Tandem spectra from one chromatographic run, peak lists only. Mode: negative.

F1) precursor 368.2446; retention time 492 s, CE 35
73.085:289
132.962:289
172.913:308
199.045:348
224.076:999
296.097:697
324.092:789
327.924:322

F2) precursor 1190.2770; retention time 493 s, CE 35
117.999:733
143.889:695
164.178:781
167.138:907
306.705:995
314.300:843
888.293:999

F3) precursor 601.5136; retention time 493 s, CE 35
107.100:721
298.792:784
309.098:831
334.178:865
349.007:999

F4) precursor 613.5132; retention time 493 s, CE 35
112.985:540
233.154:473
477.298:538
481.297:700
497.264:999
507.425:572
521.905:541
539.533:553

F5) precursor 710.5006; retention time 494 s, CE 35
92.876:275
100.934:810
112.986:334
115.920:500
145.020:249
158.976:999
206.981:272
319.734:301
494.253:280
527.155:255

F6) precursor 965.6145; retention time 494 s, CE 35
107.040:692
131.852:501
142.892:519
143.073:549
146.066:577
178.825:582
211.766:672
336.858:706
342.851:740
729.245:839
744.720:763
769.619:999
961.099:814
963.323:914

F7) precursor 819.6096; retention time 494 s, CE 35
101.961:146
106.881:148
120.843:162
121.054:175
133.124:176
149.050:191
223.088:237
230.107:255
313.827:326
401.092:304
559.658:280
742.052:285
769.621:999

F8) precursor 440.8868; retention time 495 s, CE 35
104.975:63
114.838:59
146.960:313
152.820:63
174.955:999
200.038:62
216.171:60
218.056:59
304.912:676
312.668:57
415.375:57

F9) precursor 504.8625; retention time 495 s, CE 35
164.927:999
174.955:704
232.914:365
242.942:245
262.822:171

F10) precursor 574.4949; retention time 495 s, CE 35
88.123:651
159.083:759
161.097:703
166.923:842
174.907:651
272.696:730
282.344:628
528.278:999

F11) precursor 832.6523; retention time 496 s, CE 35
112.942:136
112.985:315
124.855:150
132.906:148
142.098:130
149.893:170
217.816:165
293.970:181
323.916:214
772.573:301
772.640:225
786.443:999
792.421:193
796.565:205

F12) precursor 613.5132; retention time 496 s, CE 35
111.986:979
118.052:890
124.982:958
132.016:999
160.866:916
215.192:934
237.247:938
333.344:887

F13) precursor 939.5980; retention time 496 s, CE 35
112.985:999
149.155:335
177.079:384
217.858:356
411.050:455
443.155:423
459.842:438
512.568:411
735.305:445
743.602:889
746.862:452
761.420:797
778.380:412

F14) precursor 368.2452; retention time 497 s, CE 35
66.094:244
125.039:316
129.147:311
178.068:274
199.044:325
224.076:467
296.098:508
324.092:999

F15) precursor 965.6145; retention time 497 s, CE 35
107.039:384
107.116:517
112.985:999
117.898:510
117.944:450
146.931:571
219.997:660
223.176:608
238.055:622
449.307:771
454.120:669

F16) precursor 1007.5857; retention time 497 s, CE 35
112.985:999
118.045:231
164.928:325
166.890:298
258.993:338
267.854:352
570.432:387
746.437:397
936.882:380
943.584:366

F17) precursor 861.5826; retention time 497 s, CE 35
90.941:218
102.956:361
140.091:348
143.993:320
181.003:405
193.942:453
277.897:444
380.470:465
539.222:542
801.644:999

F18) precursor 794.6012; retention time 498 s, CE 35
90.076:73
107.011:79
156.933:104
176.059:121
197.842:123
199.996:133
217.140:146
229.752:127
237.213:151
275.325:126
333.068:164
440.034:173
494.242:148
744.608:999

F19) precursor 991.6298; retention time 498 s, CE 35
107.069:219
107.097:187
112.985:755
120.967:220
123.016:202
150.077:249
180.973:253
180.994:232
261.790:284
293.931:337
524.192:345
795.637:999

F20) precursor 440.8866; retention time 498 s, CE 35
91.951:90
101.042:77
146.960:334
174.955:999
183.089:80
183.945:72
202.873:76
213.126:75
255.756:80
260.225:80
271.301:79
304.912:954
359.446:91
399.269:81

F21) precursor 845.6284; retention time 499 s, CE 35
100.933:116
124.927:110
141.140:152
146.845:144
158.879:147
168.042:305
227.973:174
303.932:183
440.862:178
704.733:211
796.637:999

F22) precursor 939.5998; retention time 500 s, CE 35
95.050:161
96.117:187
110.863:224
112.038:196
112.985:689
219.804:288
335.042:324
356.889:436
743.604:999
761.424:595

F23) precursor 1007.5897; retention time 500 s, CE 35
102.122:487
107.096:563
110.109:480
112.985:813
113.104:541
125.027:619
129.059:643
147.987:616
466.226:999
970.117:932

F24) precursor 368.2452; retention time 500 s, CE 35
199.045:228
224.076:721
268.067:203
296.097:735
324.092:999
326.320:207
342.280:182

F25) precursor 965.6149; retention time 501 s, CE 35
112.985:899
226.250:384
271.300:417
334.102:523
358.116:424
369.985:438
374.874:440
524.607:523
592.842:482
596.503:504
749.195:471
769.617:999
807.461:512
882.807:477

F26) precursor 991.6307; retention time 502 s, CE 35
107.131:205
112.985:784
124.956:342
136.936:259
258.729:242
306.918:354
337.969:293
366.924:260
490.272:283
552.589:300
607.281:300
658.520:291
795.634:999
883.836:317

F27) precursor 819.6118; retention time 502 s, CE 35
88.075:34
91.944:41
112.881:65
116.838:54
117.071:64
142.925:62
168.042:97
199.056:83
200.928:101
636.671:88
660.964:93
769.619:999

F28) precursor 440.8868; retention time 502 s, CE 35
74.927:62
133.106:66
146.960:429
164.921:72
174.955:999
264.812:67
304.913:853
351.029:63
353.202:73

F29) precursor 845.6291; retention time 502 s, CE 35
168.042:234
177.866:178
181.891:222
210.906:220
218.058:200
279.693:249
636.912:236
684.136:259
796.640:999

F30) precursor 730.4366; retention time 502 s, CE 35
85.975:57
86.997:59
158.975:89
203.025:58
362.338:60
462.288:403
462.811:62
463.290:685
552.338:203
553.341:841
594.385:140
595.387:549
615.028:70
685.439:999

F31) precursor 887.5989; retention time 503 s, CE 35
102.956:939
157.935:729
168.015:684
172.911:806
200.219:792
221.036:811
225.816:840
769.618:999

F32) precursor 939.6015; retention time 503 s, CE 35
139.122:400
151.001:367
174.096:408
176.896:427
183.778:420
184.126:386
336.687:486
365.220:461
618.954:592
761.422:999
824.487:523
857.604:598
893.614:654
908.745:466

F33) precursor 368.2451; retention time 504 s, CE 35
69.939:204
153.852:205
172.841:165
181.034:203
224.076:519
236.038:194
296.097:511
297.207:173
324.092:999
345.654:178

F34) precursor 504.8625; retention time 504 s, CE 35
81.881:128
120.126:148
124.960:133
141.946:134
164.926:999
174.955:685
232.777:141
232.914:530
242.943:175
259.043:150
319.902:142
374.033:136

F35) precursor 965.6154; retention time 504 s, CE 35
102.049:306
112.985:999
124.885:342
131.127:384
138.829:376
153.065:452
208.819:554
213.115:378
274.777:497
557.306:534
728.254:623
769.622:920
944.829:518

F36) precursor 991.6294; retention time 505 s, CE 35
107.135:447
112.985:535
212.914:567
347.809:581
568.223:545
619.833:649
795.636:999

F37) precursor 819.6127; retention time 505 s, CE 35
125.001:125
168.042:161
192.204:153
203.991:147
275.290:154
353.175:143
380.270:152
382.960:144
386.676:139
448.975:144
465.803:156
526.259:171
597.133:169
769.618:999

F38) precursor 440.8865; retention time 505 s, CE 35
66.981:57
69.971:70
83.074:63
91.991:57
97.973:72
146.960:349
174.955:999
192.857:56
242.308:56
304.912:963
367.991:67
371.287:57

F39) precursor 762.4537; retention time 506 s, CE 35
98.023:456
117.971:581
128.111:660
134.849:781
135.064:572
169.813:677
263.872:884
293.692:802
316.913:882
377.234:887
395.339:916
490.004:877
494.219:999
617.531:952

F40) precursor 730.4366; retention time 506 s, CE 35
161.812:75
168.181:82
198.937:67
414.688:89
462.286:259
463.286:186
464.285:297
539.385:86
552.336:98
553.336:228
554.335:472
596.383:309
606.739:85
686.432:999

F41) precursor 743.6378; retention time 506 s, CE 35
98.064:324
162.153:394
244.224:453
269.934:479
309.796:470
391.015:431
410.027:488
426.789:469
530.236:501
697.383:999

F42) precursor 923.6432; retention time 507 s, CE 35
112.985:647
131.936:324
146.166:373
188.051:430
243.923:417
267.084:428
571.555:538
673.153:575
795.632:999

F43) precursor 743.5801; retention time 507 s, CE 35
153.942:319
358.746:450
378.340:482
560.856:456
697.382:999

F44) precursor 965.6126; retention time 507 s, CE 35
98.905:374
112.985:890
206.138:659
260.288:708
280.984:896
320.928:725
322.925:779
388.312:788
404.229:999
643.103:931
704.874:844

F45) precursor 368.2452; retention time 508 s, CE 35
137.881:347
142.904:279
150.117:296
224.076:784
296.096:946
315.021:318
324.091:999

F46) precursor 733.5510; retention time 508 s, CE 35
153.140:201
166.084:225
201.200:252
243.729:237
257.991:224
304.137:212
388.952:213
402.826:217
423.234:206
465.285:229
597.383:514
627.518:999
687.434:742
687.575:734

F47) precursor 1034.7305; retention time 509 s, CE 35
103.921:131
107.126:131
115.920:132
200.172:161
320.706:176
454.843:188
659.678:202
672.093:201
989.728:999

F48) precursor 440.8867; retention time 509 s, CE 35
71.963:53
76.014:53
106.985:59
146.960:345
174.955:999
279.324:66
287.770:66
304.913:914
432.437:56

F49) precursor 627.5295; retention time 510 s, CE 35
125.002:999
129.840:890
148.132:894
221.845:902
281.716:844
328.407:795

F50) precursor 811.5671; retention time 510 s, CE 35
97.099:161
101.126:193
110.976:237
112.985:999
125.913:222
142.990:253
148.120:289
171.195:278
172.006:286
243.288:339
282.719:312
399.807:378
493.344:331
714.201:342

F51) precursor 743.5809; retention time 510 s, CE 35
174.203:315
374.745:332
378.842:355
467.165:368
697.380:999

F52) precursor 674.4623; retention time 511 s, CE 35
80.072:26
98.010:25
126.910:25
192.833:26
244.761:27
257.153:46
261.130:103
313.278:26
400.681:27
481.224:30
558.409:999
670.134:30
674.462:500

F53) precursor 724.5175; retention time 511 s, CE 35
100.934:920
107.085:65
115.921:584
124.099:67
152.927:67
158.976:999
246.929:66
267.131:65
415.416:65

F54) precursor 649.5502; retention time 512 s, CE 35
84.009:999
86.082:199
142.824:228
322.864:235
334.668:247
386.804:234
436.932:254
481.298:507
557.357:267
564.535:374

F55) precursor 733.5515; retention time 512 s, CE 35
106.074:429
143.884:532
170.827:625
234.203:711
279.132:681
290.699:702
370.183:695
407.224:999
617.338:759
624.761:819
628.521:858
633.160:859
688.430:728

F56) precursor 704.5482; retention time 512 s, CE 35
96.960:284
139.007:999
165.929:131
218.140:131
219.795:114
256.838:109
273.186:145
316.713:112
354.795:107
371.168:124
375.964:128
465.561:122
542.453:128

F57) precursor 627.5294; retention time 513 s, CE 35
89.858:66
90.553:74
118.556:65
118.597:65
135.373:70
140.728:62
148.514:68
173.407:999
189.766:72
200.327:74
236.319:68
279.137:63
289.969:65
567.774:71

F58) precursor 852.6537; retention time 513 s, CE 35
131.861:138
216.959:158
231.096:171
250.214:213
306.933:179
340.205:173
345.385:183
371.652:172
371.911:178
402.431:154
440.654:166
632.920:206
764.271:185
806.647:999

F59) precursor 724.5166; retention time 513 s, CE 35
100.934:830
101.934:590
102.932:264
112.986:687
115.920:416
158.976:999
159.975:319
160.973:349
166.002:190
263.090:194
358.331:207
360.367:191
423.057:190
680.052:212

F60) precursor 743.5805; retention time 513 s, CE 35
129.079:370
136.103:576
239.017:597
282.971:594
395.919:608
697.379:999

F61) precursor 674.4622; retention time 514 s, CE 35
83.945:21
255.268:20
257.154:69
261.130:135
281.174:21
341.132:24
481.440:29
488.724:24
543.387:55
558.409:999
674.462:513

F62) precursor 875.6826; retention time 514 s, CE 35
107.107:44
108.947:39
108.979:46
111.890:43
168.042:128
182.028:72
190.115:63
229.141:65
244.138:71
274.005:64
706.063:75
815.661:999

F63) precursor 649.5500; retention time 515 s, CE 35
84.008:999
108.993:244
243.252:246
280.227:227
307.984:260
309.714:231
564.533:577

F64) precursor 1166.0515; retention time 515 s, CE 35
138.847:586
143.059:647
181.207:676
258.240:788
267.304:771
291.062:999
297.868:757
378.031:781
627.709:923
953.810:822

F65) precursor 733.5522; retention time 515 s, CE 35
148.161:268
203.035:290
246.791:306
255.231:405
332.070:273
367.701:308
391.752:282
423.505:278
519.477:309
555.331:427
627.517:708
687.433:850
687.576:999
733.555:353

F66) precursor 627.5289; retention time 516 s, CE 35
80.003:924
84.895:960
257.800:862
258.233:999
266.776:964
374.218:949
457.187:863
457.387:911

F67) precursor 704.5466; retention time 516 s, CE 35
112.986:192
139.007:999
213.155:204
224.011:190
294.932:219
316.376:191
334.133:180
410.298:216
509.162:199

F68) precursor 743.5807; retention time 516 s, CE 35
114.031:248
145.872:271
606.068:435
697.385:999

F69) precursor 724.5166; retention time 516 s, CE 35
96.979:39
100.934:942
115.921:455
124.979:43
158.976:999
161.997:36
172.940:43
260.070:38
262.231:41
333.276:38
615.177:38
665.700:46
707.452:39
708.121:40

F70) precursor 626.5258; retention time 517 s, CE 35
85.103:911
107.144:747
119.059:876
138.011:772
209.247:810
234.855:863
240.269:999
295.350:805
378.716:986

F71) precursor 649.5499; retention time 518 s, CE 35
84.009:999
96.001:675
107.047:671
120.076:885
130.962:717
168.057:730
376.274:792

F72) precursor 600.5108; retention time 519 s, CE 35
76.023:491
135.970:462
201.012:430
202.769:489
215.082:604
300.223:504
407.135:472
445.173:508
554.368:624
591.802:513
600.511:999

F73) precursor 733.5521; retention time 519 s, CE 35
170.869:186
213.923:175
354.792:191
456.191:194
463.286:334
480.504:195
506.910:190
553.336:267
555.337:241
597.382:269
618.057:215
627.518:999
687.431:764
687.576:567

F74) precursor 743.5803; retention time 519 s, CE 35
90.040:198
92.897:197
105.134:223
109.127:250
124.107:260
150.953:336
178.007:373
212.936:358
224.061:373
225.813:333
226.129:372
396.705:420
432.680:481
697.381:999

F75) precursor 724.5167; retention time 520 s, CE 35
100.933:619
119.918:482
154.076:410
158.975:999
159.044:522
223.183:449
250.131:448
293.131:466
435.157:483

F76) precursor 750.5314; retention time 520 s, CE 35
100.933:616
115.920:285
138.908:109
148.898:134
149.142:111
149.941:119
158.974:999
168.831:122
184.928:131
186.994:142
233.994:140
451.754:148
506.215:167
651.405:156

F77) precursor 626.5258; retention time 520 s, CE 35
77.968:854
97.078:853
102.035:901
103.091:954
114.072:869
172.964:881
232.014:859
265.055:837
363.890:999
371.977:927
409.087:966
449.004:858
500.339:855
505.267:947

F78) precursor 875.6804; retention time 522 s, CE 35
112.985:119
121.062:85
234.242:115
245.207:116
312.382:116
481.729:130
567.003:125
697.382:141
727.426:141
815.660:999

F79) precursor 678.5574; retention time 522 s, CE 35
100.981:796
125.093:959
226.004:825
234.890:861
354.109:863
442.943:902
457.227:879
460.113:999

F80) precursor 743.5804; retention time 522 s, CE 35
93.881:141
121.839:204
125.022:220
164.154:274
191.981:226
232.229:329
484.408:283
508.465:317
697.382:999

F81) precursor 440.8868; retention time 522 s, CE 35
81.922:56
94.926:73
124.870:55
146.960:280
172.861:62
174.955:999
262.328:57
304.913:766
321.037:52

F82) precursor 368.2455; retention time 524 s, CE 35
76.104:253
125.985:267
170.007:294
199.044:391
224.075:438
268.066:338
296.097:727
324.092:999

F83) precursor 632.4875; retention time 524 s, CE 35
78.881:26
92.938:26
97.989:29
107.025:34
107.029:32
159.150:29
244.768:29
267.787:28
356.279:999
356.303:58
401.295:30

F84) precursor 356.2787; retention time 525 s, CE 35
71.888:170
100.125:163
327.705:186
356.279:999

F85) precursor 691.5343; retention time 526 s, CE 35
97.994:32
162.983:28
311.377:27
312.937:30
328.181:33
369.351:30
391.231:32
493.074:29
504.217:29
590.471:33
628.521:728
646.531:999
646.591:65
686.205:34

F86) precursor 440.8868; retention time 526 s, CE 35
69.955:48
91.926:58
146.960:276
174.955:914
177.141:55
279.943:58
290.335:51
304.913:999
394.845:54

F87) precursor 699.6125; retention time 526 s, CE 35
97.106:900
124.968:742
159.192:784
161.070:769
239.179:834
264.840:949
516.542:807
630.733:873
645.466:999
653.593:980

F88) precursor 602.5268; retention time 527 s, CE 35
80.001:847
152.057:836
259.819:824
290.747:871
341.062:941
373.325:999
402.039:848
442.011:953

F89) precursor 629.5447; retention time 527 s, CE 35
84.070:796
105.908:846
165.025:909
168.194:918
239.754:999
452.273:996
452.544:903

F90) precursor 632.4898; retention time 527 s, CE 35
78.056:480
123.142:515
210.807:540
299.200:606
335.334:508
356.279:999

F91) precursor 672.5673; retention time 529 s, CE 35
124.944:852
241.755:946
328.995:827
426.347:869
521.809:840
549.362:935
570.098:893
672.572:999

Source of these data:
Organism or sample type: Homo sapiens
Acquired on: Obitrap ID-X Tribrid
Material: tibial bone
Clinical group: deceased body donor
Decomposition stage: Skeletonised
Time: 790 days post-mortem
Method: HILIC, negative ESI, metabolomics
Study: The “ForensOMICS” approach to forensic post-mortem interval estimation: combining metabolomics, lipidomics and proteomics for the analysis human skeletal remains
